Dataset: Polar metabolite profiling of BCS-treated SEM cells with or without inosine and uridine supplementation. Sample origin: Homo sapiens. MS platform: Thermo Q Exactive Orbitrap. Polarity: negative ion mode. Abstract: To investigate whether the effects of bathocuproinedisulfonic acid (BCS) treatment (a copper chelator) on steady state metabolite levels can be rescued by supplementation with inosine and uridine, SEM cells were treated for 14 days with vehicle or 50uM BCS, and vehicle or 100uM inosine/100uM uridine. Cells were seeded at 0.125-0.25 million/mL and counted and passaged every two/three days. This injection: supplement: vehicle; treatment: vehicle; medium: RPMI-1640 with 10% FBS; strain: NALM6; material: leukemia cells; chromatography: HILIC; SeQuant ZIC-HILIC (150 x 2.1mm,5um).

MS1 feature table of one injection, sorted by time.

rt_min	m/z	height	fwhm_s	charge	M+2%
0.10	155.987	3.3e4	44	-	-
0.14	134.037	6.7e4	9	-	-
0.14	130.042	6.5e4	6	-	-
0.14	249.150	2.8e4	29	-	-
0.16	172.026	2.7e4	30	-	-
0.16	111.058	2.7e4	26	-	-
0.18	349.206	2.6e4	7	-	-
0.18	118.943	2.5e4	9	-	-
0.20	163.114	4.0e5	17	-	-
0.20	132.931	2.5e4	14	-	-
0.22	486.136	3.0e4	33	-	-
0.24	269.101	3.6e4	19	-	-
0.24	202.002	3.3e4	8	-	-
0.24	94.984	2.9e4	18	-	-
0.24	105.937	2.5e4	11	-	-
0.26	346.872	3.1e4	11	-	-
0.28	199.992	3.2e4	27	-	-
0.32	360.888	2.8e4	42	-	-
0.34	173.083	3.4e4	87	-	-
0.36	283.191	2.5e4	10	-	-
0.38	806.595	2.8e4	8	-	-
0.42	500.151	3.3e4	61	-	-
0.42	123.030	2.5e4	26	-	-
0.44	106.042	2.9e5	12	-	-
0.44	136.053	5.7e4	6	-	-
0.44	92.026	3.8e4	31	-	-
0.44	167.059	2.5e4	10	-	-
0.46	138.021	7.8e5	47	-	-
0.46	120.058	4.8e4	7	-	-
0.48	139.011	3.8e4	39	-	-
0.48	170.981	2.8e4	54	-	-
0.48	229.995	2.5e4	11	-	-
0.50	578.949	2.8e4	11	-	-
0.50	192.031	2.5e4	17	-	-
0.50	365.975	2.5e4	34	-	-
0.52	164.000	3.2e4	36	-	-
0.52	145.088	2.6e4	12	-	-
0.52	77.970	2.6e4	24	-	-
0.56	529.462	7.1e4	103	-	-
0.56	141.022	5.1e4	31	-	-
0.56	471.118	2.8e4	32	-	-
0.60	159.104	3.7e4	30	-	-
0.62	248.080	3.4e4	32	-	-
0.62	133.042	3.2e4	22	-	-
0.62	118.043	3.1e4	12	-	-
0.62	143.036	2.6e4	14	-	-
0.64	530.466	3.6e4	93	-	-
0.64	112.000	3.0e4	93	-	-
0.68	253.145	3.3e4	57	-	-
0.68	84.951	3.3e4	26	-	-
0.68	792.544	2.5e4	39	-	-
0.72	141.022	3.8e4	6	-	-
0.72	150.069	3.6e4	57	-	-
0.72	273.883	2.6e4	5	-	-
0.74	149.037	2.9e4	25	-	-
0.74	202.002	2.6e4	72	-	-
0.74	279.233	2.5e4	63	-	-
0.76	94.996	2.8e4	23	-	-
0.78	212.166	3.3e4	77	-	-
0.78	293.140	3.2e4	49	-	-
0.78	145.088	2.6e4	28	-	-
0.82	177.042	2.6e4	14	-	-
0.84	398.959	3.3e4	73	-	-
0.86	213.150	2.8e4	55	-	-
0.88	257.212	2.7e4	37	-	-
0.92	168.083	2.5e4	40	-	-
0.94	371.974	2.6e4	23	-	-
0.94	200.987	2.5e4	47	-	-
0.96	141.022	4.4e4	17	-	-
0.96	73.017	3.1e4	72	-	-
0.96	190.017	2.8e4	8	-	-
0.96	130.016	2.6e4	19	-	-
0.98	124.005	5.0e4	66	-	-
0.98	227.130	2.7e4	20	-	-
0.98	251.096	2.6e4	32	-	-
1.00	121.053	4.9e4	35	-	-
1.00	163.064	4.4e4	34	-	-
1.00	82.041	3.5e4	23	-	-
1.00	644.962	3.0e4	43	-	-
1.00	127.053	2.8e4	37	-	-
1.00	313.239	2.7e4	51	-	-
1.02	214.072	2.7e4	26	-	-
1.02	199.992	2.7e4	38	-	-
1.02	794.558	2.5e4	29	-	-
1.04	227.093	3.1e4	29	-	-
1.04	155.987	2.8e4	43	-	-
1.04	143.036	2.7e4	24	-	-
1.04	299.259	2.5e4	24	-	-
1.06	152.048	3.0e4	48	-	-
1.06	105.990	2.6e4	54	-	-
1.08	112.990	1.2e5	23	-	-
1.08	394.938	4.3e4	17	-	-
1.08	139.011	3.2e4	28	-	-
1.08	440.872	2.6e4	53	-	-
1.10	201.114	3.5e4	93	-	-
1.10	328.184	2.5e4	12	-	-
1.12	106.042	4.2e5	5	-	-
1.12	169.989	3.5e4	37	-	-
1.12	155.109	2.5e4	14	-	-
1.14	270.135	2.5e4	20	-	-
1.18	122.037	3.7e4	59	-	-
1.18	147.021	3.2e4	89	-	-
1.18	169.015	2.5e4	28	-	-
1.20	92.025	5.3e4	35	-	-
1.20	139.053	2.8e4	31	-	-
1.20	200.175	2.7e4	56	-	-
1.22	92.027	3.0e4	34	-	-
1.26	79.957	2.8e4	10	-	-
1.26	227.166	2.7e4	90	-	-
1.26	183.104	2.6e4	44	-	-
1.26	177.042	2.5e4	37	-	-
1.28	139.977	3.3e4	38	-	-
1.28	309.101	2.6e4	22	-	-
1.32	106.042	4.8e5	5	-	-
1.32	91.030	1.0e5	41	-	-
1.32	107.037	7.2e4	7	-	-
1.32	82.041	5.1e4	17	-	-
1.32	97.041	4.1e4	84	-	-
1.32	130.042	3.9e4	14	-	-
1.32	135.047	3.6e4	69	-	-
1.32	169.088	3.5e4	73	-	-
1.32	276.932	3.0e4	22	-	-
1.32	111.058	3.0e4	56	-	-
1.32	164.985	2.6e4	47	-	-
1.34	138.021	7.6e5	24	-	-
1.36	394.938	4.8e4	6	-	-
1.36	164.000	3.1e4	36	-	-
1.36	94.977	3.0e4	28	-	-
1.36	215.093	2.9e4	43	-	-
1.36	169.125	2.8e4	8	-	-
1.36	264.160	2.6e4	16	-	-
1.40	211.098	2.9e4	23	-	-
1.40	380.863	2.6e4	24	-	-
1.40	260.918	2.5e4	10	-	-
1.42	187.135	3.9e4	94	-	-
1.44	127.041	3.1e4	73	-	-
1.44	249.150	2.8e4	46	-	-
1.44	227.185	2.8e4	6	-	-
1.44	115.008	2.7e4	83	-	-
1.44	251.096	2.5e4	14	-	-
1.48	199.992	3.0e4	17	-	-
1.48	168.083	2.9e4	19	-	-
1.48	302.928	2.5e4	13	-	-
1.50	173.047	2.9e4	71	-	-
1.52	145.088	2.6e4	13	-	-
1.54	394.938	4.6e4	16	-	-
1.54	190.017	2.8e4	31	-	-
1.54	368.317	2.7e4	24	-	-
1.54	299.259	2.5e4	12	-	-
1.56	213.150	3.1e4	24	-	-
1.56	214.072	2.8e4	5	-	-
1.58	141.022	5.1e4	41	-	-
1.58	273.976	2.5e4	8	-	-
1.60	159.104	3.0e4	50	-	-
1.60	139.053	2.6e4	14	-	-
1.62	427.940	6.5e4	63	-	-
1.62	200.175	2.9e4	13	-	-
1.64	112.990	1.1e5	19	-	-
1.64	396.970	9.7e4	24	-	-
1.64	124.005	4.9e4	14	-	-
1.64	237.077	3.4e4	73	-	-
1.66	123.030	2.5e4	22	-	-
1.68	394.944	3.5e4	12	-	-
1.68	295.137	3.3e4	91	-	-
1.68	94.984	2.7e4	6	-	-
1.70	638.957	3.8e4	6	-	-
1.70	179.996	2.9e4	77	-	-
1.72	790.941	8.0e4	29	-	-
1.72	388.969	4.0e4	54	-	-
1.74	707.144	1.5e5	6	-	-
1.74	112.990	1.2e5	8	-	-
1.74	173.119	4.3e4	86	-	-
1.76	909.554	2.1e5	7	-	-
1.76	758.503	1.2e5	5	-	-
1.78	834.532	1.0e6	21	-	-
1.78	534.302	3.0e5	6	1	-
1.78	857.523	2.6e5	8	-	-
1.78	911.569	2.0e5	7	-	-
1.78	865.508	1.7e5	7	-	-
1.78	98.398	1.7e5	7	-	-
1.78	865.577	1.3e5	5	-	-
1.78	489.277	1.1e5	5	-	-
1.78	772.527	1.1e5	6	-	-
1.78	860.543	1.0e5	5	-	-
1.78	890.587	1.0e5	5	-	-
1.78	87.619	6.6e4	5	-	-
1.80	654.304	1.3e6	10	-	-
1.80	484.305	8.8e5	9	1	-
1.80	473.282	2.9e5	6	-	-
1.80	626.274	2.7e5	5	-	-
1.80	821.535	2.1e5	7	-	-
1.80	784.517	2.0e5	6	-	-
1.80	811.536	1.9e5	7	-	-
1.80	807.506	1.2e5	5	-	-
1.80	913.582	1.1e5	6	-	-
1.82	321.174	2.2e5	3	-	-
1.83	747.520	1.2e6	17	1	-
1.83	819.522	6.1e5	15	-	-
1.83	81.046	4.0e5	142	-	-
1.85	848.607	1.0e6	69	-	-
